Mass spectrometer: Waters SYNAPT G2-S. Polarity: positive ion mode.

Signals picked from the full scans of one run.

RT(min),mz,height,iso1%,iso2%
7.77,156.077,1.9e2,-,-
7.77,171.113,3.1e2,-,-
7.79,279.092,2.1e2,-,-
7.79,331.214,2.2e2,-,-
7.79,462.268,1.6e2,-,-
7.80,199.179,1.6e2,-,-
7.80,129.101,2.6e2,-,-
7.80,205.163,2.3e2,-,-
7.80,256.966,2.0e2,-,-
7.81,171.150,2.7e2,-,-
7.81,240.233,2.0e2,-,-
7.81,492.283,1.6e2,-,-
7.81,447.266,1.6e2,-,-
7.81,139.123,2.4e2,-,-
7.81,514.292,1.3e2,-,-
7.82,388.177,1.9e2,-,-
7.83,394.290,1.7e2,-,-
7.84,492.273,1.6e2,-,-
7.84,291.133,2.5e2,-,-
7.85,192.159,1.6e2,-,-
7.85,240.230,1.8e2,-,-
7.86,446.267,3.0e2,-,-
7.86,301.285,1.9e2,-,-
7.86,150.112,1.6e2,-,-
7.86,388.180,1.4e2,-,-
7.86,167.153,2.0e2,-,-
7.88,448.253,2.8e2,-,-
7.88,313.236,2.8e2,-,-
7.88,447.256,2.6e2,-,-
7.89,325.215,2.3e2,-,-
7.89,256.962,1.8e2,-,-
7.90,157.974,1.3e2,-,-
7.90,331.213,2.1e2,-,-
7.90,194.119,1.8e2,-,-
7.91,240.231,1.5e2,-,-
7.91,199.180,1.5e2,-,-
7.92,158.012,2.9e2,-,-
7.93,394.292,1.3e2,-,-
7.93,139.123,2.7e2,-,-
7.93,187.126,1.4e2,-,-
7.94,447.273,1.4e2,-,-
7.98,167.156,3.0e2,-,-
7.98,462.267,2.6e2,-,-
7.98,516.298,2.3e2,-,-
7.98,167.154,2.4e2,-,-
7.98,229.049,1.5e2,-,-
7.99,171.149,2.1e2,-,-
7.99,517.302,1.4e2,-,-
8.00,513.309,1.8e2,-,-
8.00,175.625,1.7e2,-,-
8.00,157.974,1.9e2,-,-
8.00,124.025,1.9e2,-,-
8.00,170.129,2.8e2,-,-
8.00,194.119,1.6e2,-,-
8.01,205.161,1.7e2,-,-
8.01,480.275,1.6e2,-,-
8.02,199.180,1.7e2,-,-
8.03,256.964,1.5e2,-,-
8.03,258.116,1.3e2,-,-
8.03,279.093,2.4e2,-,-
8.04,372.333,1.3e2,-,-
8.04,192.159,1.5e2,-,-
8.05,477.265,1.6e2,-,-
8.05,462.267,2.8e2,-,-
8.06,331.213,3.1e2,-,-
8.06,125.107,1.4e2,-,-
8.07,129.103,1.9e2,-,-
8.07,59.061,1.5e2,-,-
8.08,533.327,3.0e2,-,-
8.09,139.123,2.9e2,-,-
8.11,125.107,1.4e2,-,-
8.11,498.286,2.1e2,53,-
8.11,229.051,1.6e2,-,-
8.11,156.077,1.8e2,-,-
8.11,256.964,1.5e2,-,-
8.12,313.237,2.2e2,-,-
8.12,194.116,1.4e2,-,-
8.12,492.279,2.3e2,-,-
8.12,308.709,1.5e2,-,-
8.13,447.270,2.1e2,-,-
8.14,240.231,2.3e2,-,-
8.14,279.093,1.9e2,-,-
8.14,517.303,1.5e2,-,-
8.14,394.291,1.3e2,-,-
8.15,325.209,1.7e2,-,-
8.15,448.255,1.4e2,-,-
8.15,325.213,1.6e2,-,-
8.15,421.234,1.7e2,-,-
8.16,313.237,2.0e2,-,-
8.16,498.284,1.7e2,-,-
8.16,534.330,1.6e2,-,-
8.16,480.275,1.5e2,-,-
8.20,256.965,2.3e2,-,-
8.20,194.119,1.6e2,-,-
8.20,301.286,2.4e2,-,-
8.21,150.113,1.6e2,-,-
8.21,147.011,1.4e2,-,-
8.22,240.231,2.2e2,-,-
8.23,498.287,2.7e2,-,-
8.23,175.626,1.7e2,-,-
8.23,279.095,2.1e2,-,-
8.24,331.214,2.0e2,-,-
8.24,463.243,1.6e2,-,-
8.24,331.716,1.6e2,-,-
8.25,170.128,2.9e2,-,-
8.25,194.117,2.0e2,-,-
8.25,279.091,1.7e2,-,-
8.27,124.025,1.3e2,-,-
8.27,171.149,2.6e2,-,-
8.27,244.644,1.5e2,-,-
8.28,513.306,1.6e2,-,-
8.28,448.254,1.6e2,-,-
8.28,480.278,2.5e2,-,-
8.28,149.023,1.4e2,-,-
8.30,171.113,1.6e2,-,-
8.30,256.961,1.4e2,-,-
8.30,325.216,1.7e2,-,-
8.31,129.103,1.7e2,-,-
8.32,279.093,2.1e2,-,-
8.32,150.112,1.4e2,-,-
8.32,514.294,1.5e2,-,-
8.32,256.965,2.0e2,-,-
8.32,477.260,1.9e2,-,-
8.32,59.060,1.7e2,-,-
8.34,448.253,2.2e2,-,-
8.35,313.236,2.3e2,-,-
8.35,205.162,2.2e2,-,-
8.35,325.209,1.3e2,-,-
8.35,498.289,2.0e2,-,-
8.35,560.265,1.8e2,-,-
8.35,124.025,1.5e2,-,-
8.36,175.624,1.7e2,-,-
8.36,480.279,2.5e2,-,-
8.38,448.255,2.5e2,-,-
8.41,301.287,1.9e2,-,-
8.42,194.115,1.9e2,-,-
8.42,150.113,2.0e2,-,-
8.43,125.108,1.8e2,-,-
8.43,446.269,2.9e2,-,-
8.43,534.323,2.4e2,-,-
8.43,171.112,1.8e2,-,-
8.43,256.964,2.6e2,-,-
8.44,171.149,2.9e2,-,-
8.44,513.313,1.6e2,-,-
8.44,199.180,1.4e2,-,-
8.44,240.232,1.6e2,-,-
8.45,194.119,1.5e2,-,-
8.45,256.966,2.6e2,-,-
8.45,492.278,1.9e2,-,-
8.46,139.123,2.6e2,-,-
8.46,517.302,2.4e2,-,-
8.47,240.231,2.4e2,-,-
8.47,205.162,2.0e2,-,-
8.47,170.129,2.7e2,-,-
8.47,499.293,2.0e2,-,-
8.48,279.093,3.1e2,-,-
8.48,171.150,2.8e2,-,-
8.48,301.284,1.9e2,-,-
8.49,240.233,2.7e2,-,-
8.50,513.306,1.7e2,-,-
8.51,447.272,1.5e2,-,-
8.51,372.334,1.3e2,-,-
8.52,499.294,1.9e2,-,-
8.52,492.285,1.4e2,-,-
8.52,129.102,2.0e2,-,-
8.52,499.286,1.8e2,-,-
8.53,167.154,2.9e2,-,-
8.53,279.094,2.0e2,-,-
8.53,561.267,1.6e2,-,-
8.53,554.244,1.4e2,-,-
8.53,394.291,1.4e2,-,-
8.54,481.280,1.8e2,-,-
8.55,492.280,1.9e2,-,-
8.55,554.251,1.5e2,-,-
8.56,560.260,2.4e2,-,-
8.56,59.061,2.1e2,-,-
8.57,518.306,1.4e2,-,-
8.57,514.293,1.3e2,-,-
8.57,464.272,1.6e2,-,-
8.57,539.283,1.6e2,-,-
8.57,331.216,1.4e2,-,-
8.58,167.154,3.0e2,-,-
8.58,535.328,2.2e2,-,-
8.58,125.107,1.6e2,-,-
8.59,150.112,2.1e2,-,-
8.59,194.117,1.3e2,-,-
8.59,158.013,2.8e2,-,-
8.59,171.113,2.4e2,-,-
8.60,313.237,2.2e2,-,-
8.60,491.282,3.0e2,-,-
8.60,448.251,2.0e2,-,-
8.60,301.286,1.9e2,-,-
8.60,535.323,1.9e2,-,-
8.61,325.211,1.4e2,-,-
8.63,447.271,1.4e2,-,-
8.63,499.296,2.4e2,-,-
8.64,256.965,1.8e2,-,-
8.64,59.061,2.0e2,-,-
8.65,413.264,1.3e2,-,-
8.65,205.163,1.6e2,-,-
8.66,492.275,2.0e2,-,-
8.66,240.231,2.0e2,-,-
8.66,448.258,1.8e2,-,-
8.66,447.243,2.8e2,-,-
8.66,158.013,2.5e2,-,-
8.66,274.178,1.5e2,-,-
8.67,85.029,1.4e2,-,-
8.68,499.289,2.5e2,-,-
8.68,194.118,1.4e2,-,-
8.68,535.325,2.0e2,-,-
8.69,500.289,1.6e2,-,-
8.69,256.961,1.6e2,-,-
8.69,240.231,1.5e2,-,-
8.70,111.091,3.0e2,-,-
8.70,157.975,1.3e2,-,-
8.70,561.265,1.8e2,-,-
8.71,205.160,1.5e2,-,-
8.72,171.151,1.9e2,-,-
8.73,464.262,1.9e2,-,-
8.73,394.293,1.5e2,-,-
8.74,147.011,1.4e2,-,-
8.74,171.149,2.3e2,-,-
8.74,325.212,3.1e2,-,-
8.75,167.154,2.8e2,-,-
8.75,492.281,2.8e2,-,-
8.75,199.181,1.6e2,-,-
8.76,518.297,1.4e2,-,-
8.76,535.326,2.6e2,-,-
8.76,205.161,1.6e2,-,-
8.77,372.330,1.5e2,-,-
8.77,448.254,2.7e2,-,-
8.78,171.113,2.0e2,-,-
8.78,301.284,1.7e2,-,-
8.78,518.302,1.6e2,-,-
8.78,171.148,2.1e2,-,-
8.79,194.116,1.7e2,-,-
8.79,125.108,1.4e2,-,-
8.79,308.709,2.2e2,-,-
8.79,256.965,1.8e2,-,-
8.79,240.233,1.6e2,-,-
8.79,230.248,1.5e2,-,-
8.79,477.264,1.3e2,-,-
8.80,331.213,2.7e2,-,-
8.80,59.060,2.2e2,-,-
8.80,535.332,2.3e2,-,-
8.80,513.308,1.8e2,-,-
8.80,291.133,1.4e2,-,-
8.81,139.122,2.3e2,-,-
8.81,337.255,1.7e2,-,-
8.81,421.234,1.5e2,-,-
8.82,325.213,1.8e2,-,-
8.83,157.975,1.5e2,-,-
8.86,492.281,2.5e2,-,-
8.86,464.268,2.5e2,-,-
8.86,394.294,1.9e2,-,-
8.86,313.236,3.0e2,-,-
8.86,491.286,2.4e2,-,-
8.86,558.317,1.7e2,-,-
8.87,256.963,2.4e2,-,-
8.87,448.252,2.1e2,-,-
8.87,447.269,1.8e2,-,-
8.87,372.332,1.3e2,-,-
8.87,171.149,2.6e2,-,-
8.88,167.154,2.7e2,-,-
8.88,194.117,1.7e2,-,-
8.89,500.293,1.6e2,-,-
8.89,229.049,1.5e2,-,-
8.90,125.108,1.9e2,-,-
8.90,503.283,1.6e2,-,-
8.90,555.248,2.1e2,-,-
8.91,500.284,1.7e2,-,-
8.91,313.237,1.8e2,-,-
8.93,463.244,1.5e2,-,-
8.93,448.254,1.7e2,-,-
8.93,331.713,1.5e2,-,-
8.94,500.295,1.3e2,-,-
8.94,301.285,2.0e2,-,-
8.95,331.215,2.7e2,-,-
8.95,539.283,2.7e2,-,-
8.95,514.293,1.5e2,-,-
8.95,244.644,2.0e2,-,-
8.95,147.009,1.8e2,-,-
8.95,256.963,1.6e2,-,-
8.95,274.183,1.5e2,-,-
8.95,518.289,1.5e2,-,-
8.96,492.278,1.6e2,-,-
8.97,175.626,2.9e2,-,-
8.98,199.182,1.5e2,-,-
8.98,464.268,3.0e2,-,-
8.98,561.265,1.4e2,-,-
8.98,518.304,2.6e2,-,-
8.98,129.102,2.1e2,-,-
8.98,540.276,1.7e2,-,-
8.98,503.277,1.4e2,-,-
8.99,240.232,2.3e2,-,-
8.99,313.235,1.5e2,-,-
8.99,492.281,1.9e2,-,-
9.00,477.262,2.1e2,-,-
9.00,308.708,1.6e2,-,-
9.00,229.050,1.7e2,-,-
9.00,325.211,1.3e2,-,-
9.00,292.139,1.6e2,-,-
9.01,171.149,3.1e2,-,-
9.01,448.249,1.9e2,-,-
9.01,540.284,1.5e2,-,-
9.01,139.123,1.7e2,-,-
9.01,319.239,1.6e2,-,-
9.01,518.299,2.1e2,-,-
9.02,500.282,2.1e2,-,-
9.02,256.965,1.5e2,-,-
9.02,554.258,1.5e2,-,-
9.02,558.318,1.5e2,-,-
9.03,464.269,2.3e2,-,-
9.03,520.268,1.9e2,-,-
9.03,448.249,1.6e2,-,-
9.05,150.112,2.3e2,-,-
9.08,205.163,1.6e2,-,-
9.09,331.215,2.9e2,-,-
9.09,447.270,1.9e2,-,-
9.10,554.250,2.9e2,-,-
9.10,156.077,1.4e2,-,-
9.10,540.282,1.5e2,-,-
9.10,477.261,2.4e2,-,-
9.11,448.253,2.4e2,-,-
9.11,59.061,2.5e2,-,-
9.11,171.113,2.3e2,-,-
9.11,535.331,3.1e2,-,-
9.11,167.154,2.8e2,-,-
9.11,175.626,1.6e2,-,-
9.12,187.126,1.6e2,-,-
9.12,230.247,1.5e2,-,-
9.12,274.178,1.4e2,-,-
9.12,313.237,2.2e2,-,-
9.12,518.287,1.8e2,-,-
9.12,464.262,2.8e2,-,-
9.14,342.721,2.0e2,-,-
9.14,331.211,2.3e2,-,-
9.14,500.282,1.5e2,-,-
9.15,558.318,2.0e2,-,-
9.15,153.138,1.4e2,-,-
9.16,554.244,2.7e2,-,-
9.16,301.285,2.1e2,-,-
9.16,520.267,1.6e2,-,-
9.16,514.290,1.3e2,-,-
9.16,503.273,1.3e2,-,-
9.17,447.270,1.6e2,-,-
9.17,463.246,1.5e2,-,-
9.17,319.242,1.3e2,-,-
9.17,500.298,1.6e2,-,-
9.18,125.108,1.7e2,-,-
9.18,554.250,2.5e2,-,-
9.18,279.092,2.0e2,-,-
9.19,256.965,1.9e2,-,-
9.19,555.247,1.6e2,-,-
9.20,175.624,1.5e2,-,-
9.20,492.280,2.0e2,-,-
9.21,477.261,2.2e2,-,-
9.21,500.288,1.7e2,-,-
9.21,158.013,2.8e2,-,-
9.21,150.113,2.4e2,-,-
9.23,618.225,1.3e2,-,-
9.23,477.261,1.5e2,-,-
9.23,194.117,1.5e2,-,-
9.23,386.746,1.4e2,-,-
9.23,256.966,1.6e2,-,-
9.24,337.253,3.1e2,-,-
9.24,313.235,2.3e2,-,-
9.24,539.289,1.7e2,-,-
9.24,157.975,1.6e2,-,-
9.24,446.272,2.2e2,-,-
9.25,125.108,1.5e2,-,-
9.26,342.722,2.2e2,-,-
9.26,229.051,1.6e2,-,-
9.26,274.182,2.4e2,-,-
9.26,187.125,1.8e2,-,-
9.26,291.143,1.9e2,-,-
9.27,331.715,1.5e2,-,-
9.27,175.626,1.4e2,-,-
9.29,171.112,2.5e2,-,-
9.29,301.283,2.0e2,-,-
9.29,500.293,1.9e2,-,-
9.29,576.236,1.8e2,-,-
9.30,515.316,1.7e2,-,-
9.30,448.254,2.3e2,-,-
9.30,554.237,1.6e2,-,-
9.30,421.238,1.4e2,-,-
9.30,535.318,2.6e2,-,-
9.30,147.010,1.3e2,-,-
9.31,129.102,2.1e2,-,-
9.31,199.181,1.3e2,-,-
9.31,325.215,1.3e2,-,-
9.32,331.213,3.0e2,-,-
9.33,492.287,1.4e2,-,-
9.34,125.107,1.4e2,-,-
9.34,150.112,2.6e2,-,-
9.34,446.267,2.5e2,-,-
9.36,518.289,1.9e2,-,-
9.37,313.237,2.2e2,-,-
9.37,171.149,2.6e2,-,-
9.38,167.154,2.1e2,-,-
